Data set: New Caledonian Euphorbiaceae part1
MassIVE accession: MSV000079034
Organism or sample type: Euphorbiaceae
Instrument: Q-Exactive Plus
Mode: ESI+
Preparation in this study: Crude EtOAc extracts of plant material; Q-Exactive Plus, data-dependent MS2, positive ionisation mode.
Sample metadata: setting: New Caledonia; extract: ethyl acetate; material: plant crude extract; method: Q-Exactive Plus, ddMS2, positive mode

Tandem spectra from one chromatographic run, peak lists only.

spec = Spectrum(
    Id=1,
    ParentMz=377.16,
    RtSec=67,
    mass=np.array([99.0807,109.0650,157.1010,159.0804,169.1008,171.0802,173.0958,185.0958,187.1116,189.0909,191.1066,197.0961,203.1066,211.1114,213.0908,215.1067,225.1272,227.1064,227.1425,229.1212,231.1016,235.1133,237.1274,239.1062,241.0857,253.1221,255.1375,271.1324,273.1483,281.1168,283.1322,299.1274,327.1221,345.1328,359.1494,377.1589]),
    h=np.array([31.88,36.25,29.74,27.05,25.66,26.98,30.15,64.75,32.86,31.96,53.03,36.91,31.74,39.55,93.07,37.77,72.27,32.84,50.88,27.03,29.57,26.56,46.24,30.35,46.85,100.00,58.30,49.29,25.88,59.96,28.03,80.13,44.56,37.57,36.55,50.54])
)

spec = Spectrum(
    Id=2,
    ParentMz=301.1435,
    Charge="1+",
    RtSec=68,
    mass=np.array([55.0549,62.0192,83.0498,99.0443,111.0442,143.0857,145.0652,145.1012,146.1043,155.0855,157.1010,159.0806,167.0855,169.1012,173.0962,179.0851,181.1012,183.0805,183.1166,185.0963,193.1012,194.1087,195.1170,197.0961,201.0912,209.0987,209.1326,211.1116,213.1271,227.1435,237.1277,239.1066,255.1022,255.1376,283.1319,301.1435]),
    h=np.array([6.10,8.00,7.28,5.36,4.84,20.26,5.29,100.00,5.31,19.69,8.88,22.14,4.29,17.85,52.73,5.49,6.67,4.47,6.96,4.80,4.91,6.59,10.72,12.56,30.52,3.95,21.47,7.46,12.60,4.04,20.97,4.82,6.55,8.48,6.56,11.83])
)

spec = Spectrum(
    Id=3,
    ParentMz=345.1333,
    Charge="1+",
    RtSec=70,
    mass=np.array([137.0596,143.0854,145.1011,155.0859,157.1012,159.0804,169.1010,171.0801,173.0961,179.0705,183.0801,183.1164,185.0961,189.0908,194.1082,195.1166,197.0957,199.0752,201.0908,209.1326,211.1116,213.0908,213.1276,217.0855,227.1431,235.1114,237.1267,239.1056,253.1218,255.1017,255.1372,265.1209,281.1161,283.1327,299.1271,301.1429]),
    h=np.array([88.09,29.52,74.12,23.00,11.55,43.73,23.18,32.89,61.23,7.64,13.18,7.54,10.99,100.00,7.98,17.04,21.59,15.20,56.01,35.42,16.58,21.91,21.26,14.64,13.73,7.98,44.31,17.60,19.95,21.64,16.99,12.05,14.40,17.87,13.07,40.89])
)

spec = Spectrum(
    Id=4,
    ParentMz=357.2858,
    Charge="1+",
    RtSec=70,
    mass=np.array([64.0518,64.0555,69.0704,96.0810,113.1074,114.0914,131.1177,209.1645,226.1909,227.1750,228.1790,244.2016,322.2489,339.2750,340.2589,357.2857]),
    h=np.array([4.54,5.89,3.02,14.59,5.09,89.31,31.91,24.33,8.22,100.00,3.07,51.81,10.91,10.36,31.10,45.95])
)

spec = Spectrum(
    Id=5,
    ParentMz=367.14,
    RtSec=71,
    mass=np.array([63.9504,97.0295,118.8924,135.0435,151.0756,161.0601,161.0960,163.0748,176.7999,192.0775,201.0911,203.0703,229.0846,337.1257,349.1257,367.1354]),
    h=np.array([49.54,3.05,3.56,4.11,3.65,3.89,4.35,4.32,3.00,10.97,5.27,3.16,3.35,17.72,17.31,100.00])
)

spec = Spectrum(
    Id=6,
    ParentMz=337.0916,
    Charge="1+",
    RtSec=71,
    mass=np.array([61.0290,101.0236,131.0490,161.0593,169.0650,173.0603,185.0595,187.0387,187.0746,189.0538,191.0700,193.0859,197.0598,203.0710,204.0416,205.0855,213.0551,215.0702,217.0495,218.0567,219.0650,229.0862,231.0284,231.0640,233.0805,235.0597,243.0649,245.0442,245.0813,247.0973,249.0753,260.0674,262.0471,273.0756,275.0916,277.0701]),
    h=np.array([12.27,11.66,49.37,23.01,21.90,11.76,12.54,76.81,17.03,26.32,100.00,15.44,25.73,14.36,57.96,12.78,11.32,30.86,25.93,27.17,53.42,10.74,14.20,17.15,10.49,23.41,15.23,42.16,18.42,17.86,10.86,59.33,40.87,13.59,14.32,83.30])
)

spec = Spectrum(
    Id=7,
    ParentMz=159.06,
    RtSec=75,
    mass=np.array([55.9350,57.0341,64.0245,70.9584,72.9376,73.9454,78.9974,88.9687,89.9401,90.9480,97.0078,105.9349,106.9921,107.9505,108.9583,113.9635,114.9715,117.9347,117.9594,125.0024,125.9608,128.9506,131.9741,132.9582,135.9451,146.9610,153.9556]),
    h=np.array([79.98,9.90,3.82,4.43,14.10,7.22,2.82,13.13,5.87,18.03,7.37,4.82,15.06,15.34,2.01,7.53,13.05,5.59,3.16,21.91,9.56,100.00,2.64,2.93,47.80,31.76,18.93])
)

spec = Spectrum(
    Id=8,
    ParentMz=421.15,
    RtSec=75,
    mass=np.array([377.1201,378.1252,403.1370,421.1465]),
    h=np.array([23.39,2.06,1.29,100.00])
)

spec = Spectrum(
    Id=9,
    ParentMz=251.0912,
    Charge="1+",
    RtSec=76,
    mass=np.array([55.0186,121.0648,133.0646,145.0646,146.0726,150.0672,151.0753,161.0596,162.0674,165.0910,173.0599,174.0672,177.0907,178.0620,179.0700,189.0542,190.0623,191.0701,192.0746,193.0857,204.0780,205.0857,220.0733,221.0809,233.0806,234.0844]),
    h=np.array([16.09,4.25,3.03,5.94,7.68,3.00,12.35,7.50,7.15,10.42,4.11,14.09,20.98,6.73,10.22,8.33,7.82,100.00,6.37,11.04,26.05,24.74,3.86,4.59,43.51,3.33])
)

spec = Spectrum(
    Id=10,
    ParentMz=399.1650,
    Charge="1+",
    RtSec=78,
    mass=np.array([69.0704,71.0859,95.0496,97.0652,109.0650,111.0443,121.0650,123.0442,125.0599,129.0550,135.0806,139.0388,147.0805,149.0599,149.0960,159.0805,161.0960,163.0758,175.0756,177.0912,181.0857,187.0753,191.0701,193.0865,205.0865,207.1012,209.0812,213.0919,225.1271,238.0844,239.0904,271.1321,281.1157,299.1275,317.1398,363.1428]),
    h=np.array([19.06,7.63,42.68,37.67,18.10,26.15,10.09,23.94,18.84,7.62,33.76,6.90,8.85,7.70,19.27,10.28,9.32,39.16,8.12,18.04,9.15,100.00,55.22,28.22,7.14,41.16,41.24,7.18,7.90,7.31,41.38,8.26,6.96,8.96,9.77,6.63])
)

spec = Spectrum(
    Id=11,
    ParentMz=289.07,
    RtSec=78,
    mass=np.array([64.0118,123.0442,124.0479,135.0440,139.0390,145.0283,151.0390,159.0442,163.0389,187.0390,197.0599,205.0497,225.0549,243.0651,245.0444]),
    h=np.array([2.03,100.00,2.44,3.11,27.83,3.83,5.69,2.98,40.19,5.95,2.62,6.96,2.64,2.50,10.85])
)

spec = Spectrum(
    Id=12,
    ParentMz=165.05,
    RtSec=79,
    mass=np.array([91.0546,119.0493,137.0597,147.0440,148.0472]),
    h=np.array([2.95,29.96,10.35,100.00,3.89])
)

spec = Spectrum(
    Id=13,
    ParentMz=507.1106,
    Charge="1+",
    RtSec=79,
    mass=np.array([123.0440,139.0394,177.0163,192.0032,192.0392,193.0464,337.0546,476.0892,507.1102]),
    h=np.array([2.41,11.42,6.79,2.18,100.00,13.45,4.80,2.69,19.25])
)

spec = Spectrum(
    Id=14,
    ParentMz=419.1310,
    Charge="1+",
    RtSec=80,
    mass=np.array([64.9674,252.9817,281.9859,324.8952,357.1296,419.1326]),
    h=np.array([20.12,3.93,10.66,2.73,3.24,100.00])
)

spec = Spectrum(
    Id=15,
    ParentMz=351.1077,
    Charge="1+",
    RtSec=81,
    mass=np.array([59.0499,83.0496,95.0496,111.0443,125.0597,129.0549,135.0442,145.0647,153.0545,157.0651,159.0446,159.0805,169.1013,173.0599,173.0964,177.0549,183.0803,185.0599,187.0757,187.1118,189.0548,197.0963,199.1119,201.0550,201.0910,203.0707,213.0914,215.1068,225.0914,227.0700,231.0655,241.0859,243.1016,247.0604,259.0966,269.0809]),
    h=np.array([9.75,11.00,8.95,10.23,7.62,11.13,13.28,9.35,12.22,9.46,10.66,12.92,12.02,8.12,11.69,12.96,11.26,100.00,9.87,10.26,8.12,21.91,7.72,9.12,14.86,8.22,10.06,11.35,10.14,8.10,8.78,15.10,12.28,8.24,14.65,8.14])
)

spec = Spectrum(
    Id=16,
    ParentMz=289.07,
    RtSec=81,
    mass=np.array([64.0117,123.0441,124.0469,135.0441,139.0388,145.0283,151.0387,159.0442,163.0388,187.0389,197.0604,205.0494,225.0543,243.0642,245.0444]),
    h=np.array([5.25,100.00,2.67,2.24,21.01,3.40,5.59,2.66,38.06,4.71,3.38,7.24,2.07,2.01,11.05])
)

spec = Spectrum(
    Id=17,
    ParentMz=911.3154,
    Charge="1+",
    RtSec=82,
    mass=np.array([63.9289,217.0842,335.1100,387.1414,391.1365,405.1512,449.1423,450.1470,467.1528,468.1561]),
    h=np.array([4.86,2.78,9.72,4.74,3.49,3.03,15.10,3.05,100.00,12.23])
)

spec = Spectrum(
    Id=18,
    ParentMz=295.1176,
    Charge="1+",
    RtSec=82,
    mass=np.array([55.0550,59.0498,67.0548,69.0341,81.0703,83.0496,85.0652,95.0495,109.0651,111.0443,121.0648,123.0442,125.0598,127.0756,129.0547,135.0440,137.0598,149.0597,149.0964,153.0546,165.0547,167.0704,171.0651,175.1124,177.0548,185.0963,189.0909,191.0704,203.1064,213.0911,217.0865,231.1015,249.1136,259.0973,277.1071,295.1186]),
    h=np.array([26.29,70.90,16.74,36.55,46.73,45.63,27.49,29.86,84.13,90.09,24.21,71.34,100.00,19.90,33.86,43.92,83.50,35.25,26.61,93.90,86.91,24.79,84.81,16.92,30.13,21.26,21.68,19.30,29.32,24.18,18.86,20.15,29.64,18.91,22.67,64.94])
)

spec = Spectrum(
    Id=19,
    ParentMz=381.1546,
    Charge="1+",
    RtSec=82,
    mass=np.array([55.0185,59.0498,63.9190,63.9227,69.0339,83.0497,95.0495,109.0649,111.0443,119.0856,121.0648,123.0807,133.0650,135.0806,137.0596,145.0642,147.0801,149.0598,151.0752,153.0550,155.0702,159.0801,161.0959,163.0751,173.0954,175.0753,177.0910,179.0704,189.0913,191.0696,193.0856,201.0908,203.0704,215.1066,251.0919,306.1075]),
    h=np.array([6.10,100.00,11.79,8.03,10.14,14.17,6.83,6.29,7.35,7.10,6.76,5.44,4.87,9.06,29.86,4.49,9.00,5.69,12.35,4.93,4.89,5.04,5.90,14.32,5.74,8.75,4.98,8.00,5.77,10.57,4.97,4.20,4.70,7.21,5.15,6.90])
)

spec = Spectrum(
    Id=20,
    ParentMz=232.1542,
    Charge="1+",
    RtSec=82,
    mass=np.array([55.0550,69.0704,83.0497,96.0811,101.0601,114.0915,115.0754,115.0948,132.1019,214.1436]),
    h=np.array([5.83,4.37,2.67,5.02,4.72,100.00,3.78,3.01,18.13,26.86])
)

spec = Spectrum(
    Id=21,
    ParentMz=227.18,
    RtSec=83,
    mass=np.array([55.0549,83.0860,96.0811,100.1124,101.1156,114.0915,121.0651,137.0597,149.0597,167.0037,167.0703,177.0547,209.0807,209.1649]),
    h=np.array([4.39,4.19,5.00,100.00,3.18,3.21,2.43,3.10,5.61,4.16,32.42,7.85,2.39,12.67])
)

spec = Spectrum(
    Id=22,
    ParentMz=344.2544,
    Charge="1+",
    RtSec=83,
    mass=np.array([69.0704,89.0602,96.0810,114.0915,131.1179,185.0962,194.9738,212.9844,214.1435,223.9765,226.1909,227.1753,228.1593,237.9559,241.9865,244.2017,314.9952,326.2438,327.2260]),
    h=np.array([2.12,2.36,4.88,100.00,17.90,2.34,3.73,2.42,3.35,4.67,2.01,35.94,11.47,6.59,3.63,13.84,9.63,13.76,10.64])
)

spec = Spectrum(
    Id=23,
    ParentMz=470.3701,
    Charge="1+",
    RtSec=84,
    mass=np.array([63.9136,69.0705,96.0812,113.1076,114.0915,115.0949,131.1179,209.1648,210.1485,210.1681,226.1911,227.1752,228.1594,228.1794,244.2018,245.2062,322.2485,323.2513,339.2751,340.2590,341.2632,357.2858,358.2896,435.3319,452.3592,453.3433,454.3484,470.3700]),
    h=np.array([5.37,2.49,21.13,8.29,100.00,2.89,21.25,47.19,3.37,2.98,20.53,85.40,14.56,5.40,47.63,3.08,34.74,2.67,14.14,45.09,2.91,52.20,5.62,6.62,20.41,27.42,4.89,54.39])
)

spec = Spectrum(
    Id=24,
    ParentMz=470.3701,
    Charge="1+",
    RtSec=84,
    mass=np.array([69.0703,96.0811,97.0844,113.1075,114.0915,115.0755,115.0948,131.1178,132.1213,209.1648,210.1484,210.1682,226.1912,227.1751,228.1589,228.1788,229.1628,244.2017,245.2053,322.2485,323.2528,339.2753,340.2577,341.2633,357.2857,358.2890,435.3323,452.3586,453.3466,454.3469,470.3700]),
    h=np.array([3.77,22.90,2.57,9.01,100.00,2.12,10.44,18.31,2.24,36.40,2.69,8.82,18.16,74.61,9.56,17.59,2.98,37.26,9.63,24.49,10.24,10.34,29.57,12.35,33.79,15.38,3.50,13.71,18.46,9.26,27.51])
)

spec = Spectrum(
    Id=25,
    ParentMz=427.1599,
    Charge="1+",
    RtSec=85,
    mass=np.array([59.0498,69.0341,83.0495,85.0649,109.0650,111.0440,123.0437,125.0596,127.0758,129.0545,135.0439,137.0597,139.0387,149.0591,151.0391,153.0544,159.0803,161.0594,163.0385,163.0752,171.0658,175.0752,177.0546,179.0699,181.0489,189.0913,193.0498,203.0699,207.0650,219.1013,225.0914,227.1069,229.0863,246.9917,287.0915,351.1083]),
    h=np.array([100.00,7.45,8.36,6.05,8.42,11.73,5.27,8.37,2.84,3.76,12.99,8.58,6.51,3.79,2.85,15.09,3.27,6.56,6.97,3.42,13.09,5.88,9.11,9.27,3.61,3.39,3.87,2.99,3.97,3.11,3.51,3.01,3.12,3.09,2.87,3.41])
)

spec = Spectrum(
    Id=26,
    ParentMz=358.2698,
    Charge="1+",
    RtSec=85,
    mass=np.array([69.0703,96.0811,113.1075,114.0915,115.0755,115.0948,131.1179,132.1018,209.1647,226.1914,227.1752,228.1592,229.1620,245.1857,322.2481,340.2595,341.2428,358.2695]),
    h=np.array([2.80,12.29,2.37,100.00,2.26,2.13,4.33,14.49,14.71,2.11,41.58,73.14,3.40,36.13,7.05,13.94,21.28,23.54])
)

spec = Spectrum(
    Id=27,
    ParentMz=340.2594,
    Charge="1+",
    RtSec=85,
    mass=np.array([69.0704,79.0548,96.0811,97.0651,113.1075,114.0915,115.0755,115.0948,139.0386,179.1066,208.1808,209.1647,210.1681,217.0858,226.1911,227.1750,228.1591,228.1793,322.2487,323.2505,340.2589]),
    h=np.array([15.23,3.83,76.32,4.53,34.20,89.94,3.38,2.36,2.80,2.10,2.40,100.00,5.31,3.09,11.82,51.27,8.56,2.19,31.30,2.68,64.60])
)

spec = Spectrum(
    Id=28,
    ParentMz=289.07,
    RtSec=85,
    mass=np.array([123.0441,124.0475,135.0445,139.0388,145.0282,151.0389,159.0435,163.0387,187.0387,205.0494,225.0542,243.0648,245.0440]),
    h=np.array([100.00,2.85,7.62,22.81,2.75,5.99,2.45,40.16,4.54,8.00,2.88,2.63,6.40])
)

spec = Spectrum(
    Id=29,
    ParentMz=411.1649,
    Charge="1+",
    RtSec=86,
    mass=np.array([71.0497,85.0289,99.0444,127.0390,143.0853,145.1012,147.0806,161.0959,171.0801,173.0960,175.0750,175.1111,177.0547,177.0908,179.0702,187.0752,189.0909,190.0951,191.0701,191.1069,197.0960,199.0752,199.1117,201.0908,203.1066,205.0856,209.0795,209.1147,215.1069,217.0857,219.1015,221.1167,225.0909,227.1062,251.1071,269.1176]),
    h=np.array([35.84,4.38,7.50,22.99,5.37,9.52,3.82,7.33,13.23,6.96,3.82,3.58,6.21,5.56,27.47,12.93,100.00,4.72,5.18,4.24,3.58,3.86,5.22,5.89,3.63,7.86,3.83,4.75,4.90,7.24,23.56,5.74,4.04,4.85,3.63,3.77])
)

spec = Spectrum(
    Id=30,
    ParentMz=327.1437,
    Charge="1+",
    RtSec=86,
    mass=np.array([69.0341,89.0601,95.0496,109.0649,121.0650,125.0599,131.0857,133.1012,137.0600,143.0857,145.0647,145.1011,147.0804,149.0957,157.1010,159.0803,159.1170,161.0596,161.0962,165.0910,169.1015,173.0959,175.0753,175.1116,177.0910,185.0960,187.1117,189.0911,191.0703,191.1068,203.1063,205.1222,213.0909,215.1073,217.0868,231.1012]),
    h=np.array([47.51,84.62,22.24,56.88,17.71,29.83,45.36,21.33,34.35,19.95,25.66,100.00,23.02,31.57,42.21,21.19,44.58,23.34,45.63,20.14,18.49,41.09,26.88,44.14,30.74,77.73,44.02,41.63,18.55,22.44,64.16,39.94,55.42,20.50,20.80,58.79])
)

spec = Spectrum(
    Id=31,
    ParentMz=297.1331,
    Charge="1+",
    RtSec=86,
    mass=np.array([63.9663,79.0217,81.0340,81.0704,105.0702,119.0857,131.0857,143.0855,145.1010,146.1048,147.0801,153.0176,153.0544,157.1013,159.1168,169.1010,171.1167,173.0959,175.0753,175.1115,187.1116,188.1152,189.1273,191.1068,197.0959,205.1218,215.1065,216.1106,217.1219,233.1171,234.1209,261.1123]),
    h=np.array([14.31,2.05,3.37,4.72,4.62,4.78,8.67,6.68,50.10,3.68,4.33,6.11,4.78,3.24,17.25,4.84,31.23,31.54,32.18,4.31,85.74,5.52,5.00,8.55,5.50,10.76,63.87,5.01,6.61,100.00,6.88,9.61])
)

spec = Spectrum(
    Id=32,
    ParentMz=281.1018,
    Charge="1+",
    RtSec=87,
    mass=np.array([55.0186,64.0933,81.0340,109.0650,137.0594,153.0185,166.0627,176.0830,178.0625,180.0780,181.0861,182.0574,191.0339,191.0703,192.0784,193.0853,195.1013,197.0815,203.0702,204.0780,205.0495,206.0571,207.1005,208.0737,209.0804,219.0653,220.0730,221.0807,223.0967,233.0432,234.0883,235.0963,236.0678,248.0679,250.0836,263.0911]),
    h=np.array([13.02,14.87,100.00,7.37,9.59,10.05,8.48,9.00,12.38,6.15,19.01,6.24,6.11,33.06,20.26,7.02,14.25,8.91,6.39,31.15,12.15,16.02,11.85,9.39,11.34,19.80,27.25,65.62,6.60,8.56,25.22,22.33,6.06,7.88,10.44,28.42])
)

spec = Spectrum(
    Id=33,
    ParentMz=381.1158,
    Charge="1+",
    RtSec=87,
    mass=np.array([95.0498,97.0652,109.0653,147.0804,163.0756,175.0760,191.0704,205.0859,213.0909,229.0859,231.1014,233.0811,253.1224,257.1166,259.0962,266.1844,287.0889,288.0924,299.1271,319.1153,353.1207,363.1058,381.1157]),
    h=np.array([2.11,2.11,4.17,2.34,3.93,2.20,4.03,2.08,2.25,4.21,2.49,2.49,2.29,4.02,4.34,8.47,100.00,6.26,2.57,34.13,2.44,4.30,49.44])
)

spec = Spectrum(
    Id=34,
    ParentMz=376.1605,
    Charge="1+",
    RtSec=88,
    mass=np.array([109.0651,111.0442,137.0598,145.0495,149.0598,149.0964,151.1116,155.0702,161.0958,163.0751,165.0544,173.0961,175.0750,177.0544,177.0908,179.1068,181.1222,189.0912,191.1059,193.0858,201.0915,205.1226,207.1017,217.0857,219.1019,221.1172,231.1015,233.1166,235.0966,245.0798,249.1122,263.0910,277.1067,281.1013,295.1176,313.1273]),
    h=np.array([18.98,7.55,25.22,86.04,7.43,7.72,13.45,62.26,7.97,11.62,16.13,10.38,16.21,6.95,7.39,10.23,13.13,21.80,10.14,13.54,7.20,7.49,39.65,28.10,7.52,10.18,7.34,9.40,20.97,11.76,15.55,23.11,7.65,9.56,100.00,9.28])
)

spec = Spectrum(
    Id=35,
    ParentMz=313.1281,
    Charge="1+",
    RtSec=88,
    mass=np.array([59.0496,105.0701,109.0649,121.0651,123.0802,133.0649,133.1009,135.0804,145.1011,147.0803,149.0600,149.0961,151.1120,161.0963,163.0753,163.1116,173.0961,175.0750,177.0544,177.0908,177.1274,179.1066,180.1144,181.1212,189.0909,191.0705,191.1066,199.0753,201.0899,203.1067,205.1220,207.1012,217.0861,219.1015,221.1171,231.1012]),
    h=np.array([18.20,23.41,19.17,28.81,17.91,23.40,18.27,40.16,57.23,22.88,21.81,34.99,22.00,35.77,73.83,55.57,62.40,28.39,40.41,23.94,18.27,44.92,62.35,18.19,59.47,25.39,78.52,22.55,20.61,26.00,28.88,32.25,52.34,100.00,18.55,23.12])
)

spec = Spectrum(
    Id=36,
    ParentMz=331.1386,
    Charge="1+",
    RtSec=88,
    mass=np.array([64.0170,64.0207,81.0703,95.0497,105.0701,109.0651,111.0444,121.0649,133.1013,135.0810,137.0595,139.0756,145.0494,147.0803,149.0598,149.0959,151.1121,155.0704,161.0962,163.0750,165.0546,165.0912,175.0756,179.1070,180.1139,189.0911,191.1071,193.0863,199.0755,203.0701,203.1067,207.1016,217.0856,221.1175,235.0957,295.1173]),
    h=np.array([35.16,16.39,8.08,15.21,21.11,54.10,19.21,8.93,21.00,14.49,44.12,18.09,100.00,27.61,14.39,25.81,30.83,33.01,33.89,20.68,36.13,20.43,35.40,22.72,20.46,47.02,17.49,24.69,16.09,20.19,8.81,55.76,43.55,19.34,12.92,24.76])
)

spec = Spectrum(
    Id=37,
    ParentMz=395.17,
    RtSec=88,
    mass=np.array([83.0497,95.0495,105.0702,111.0446,117.0700,127.0392,128.0621,130.0776,133.1010,143.0858,145.1011,147.0808,149.0961,159.0806,161.0596,161.0962,165.0549,171.0802,173.0957,175.0754,177.0546,177.0909,179.0703,185.0963,187.0754,189.0910,190.0942,205.0865,211.1118,213.0919,215.1068,219.1008,225.1271,227.1067,253.1224,281.1175]),
    h=np.array([8.58,2.82,8.09,4.39,3.20,3.07,3.22,3.07,2.83,9.35,15.14,5.45,7.17,4.76,3.74,7.29,3.97,25.42,4.15,2.95,3.09,10.91,14.58,3.06,6.27,100.00,4.77,3.77,2.70,4.44,2.89,5.10,2.97,3.29,3.19,2.62])
)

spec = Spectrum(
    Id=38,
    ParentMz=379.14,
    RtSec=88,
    mass=np.array([109.0651,137.0597,139.0387,147.0806,155.0705,161.0594,163.0753,173.0958,175.0757,185.0963,187.1118,189.0547,189.0909,191.0705,199.1122,203.1065,207.0654,213.0909,215.1063,229.0855,231.1016,241.1225,251.1069,253.1216,255.1015,261.1121,262.0831,269.1177,271.1331,297.1107,315.1228,325.1065,333.1330,343.1177,361.1281,379.1391]),
    h=np.array([28.61,28.10,18.44,16.61,24.29,15.87,22.94,24.21,21.04,18.31,22.02,16.87,20.21,19.57,19.17,16.31,24.58,22.81,41.67,15.58,19.43,17.66,22.80,19.37,20.50,18.91,16.85,32.23,28.74,29.05,24.74,23.01,15.26,47.14,34.18,100.00])
)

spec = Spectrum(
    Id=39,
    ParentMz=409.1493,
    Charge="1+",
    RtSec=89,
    mass=np.array([69.0342,83.0130,83.0496,95.0494,109.0649,111.0443,123.0441,125.0596,139.0387,147.0805,153.0539,159.0802,161.0598,163.0758,173.0957,175.0749,179.0704,187.0751,189.0548,189.0909,191.0699,193.0856,199.0752,201.0910,203.0699,205.0855,207.0650,215.0707,217.0860,219.1017,227.1065,229.0855,239.1061,243.1011,267.1012,285.1111]),
    h=np.array([45.04,45.19,69.78,47.61,42.72,65.14,39.18,68.46,49.32,67.43,57.03,76.32,74.32,56.10,48.10,100.00,56.54,78.27,44.53,62.26,60.64,49.12,42.31,64.75,93.16,41.36,38.50,50.78,80.27,42.75,42.38,58.06,38.77,46.95,37.60,48.07])
)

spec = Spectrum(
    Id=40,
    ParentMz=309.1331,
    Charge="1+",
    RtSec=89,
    mass=np.array([55.0549,64.0520,69.0341,73.0652,81.0703,83.0495,85.0653,97.0652,107.0495,109.0651,111.0442,123.0804,125.0598,127.0752,129.0545,135.0440,137.0596,139.0753,141.0546,149.0592,151.0752,153.0546,153.0902,163.0751,171.0653,177.0543,179.0701,181.0857,191.0701,203.1071,231.1010,233.0806,249.1120,273.1123,291.1232,309.1343]),
    h=np.array([21.61,27.61,33.45,10.84,27.39,19.68,15.77,8.81,16.75,34.81,61.77,12.57,29.10,12.43,30.15,25.29,31.47,56.98,10.00,8.18,74.95,61.96,13.21,32.42,43.58,9.49,100.00,34.23,80.96,12.96,15.98,10.23,8.97,12.03,20.42,35.33])
)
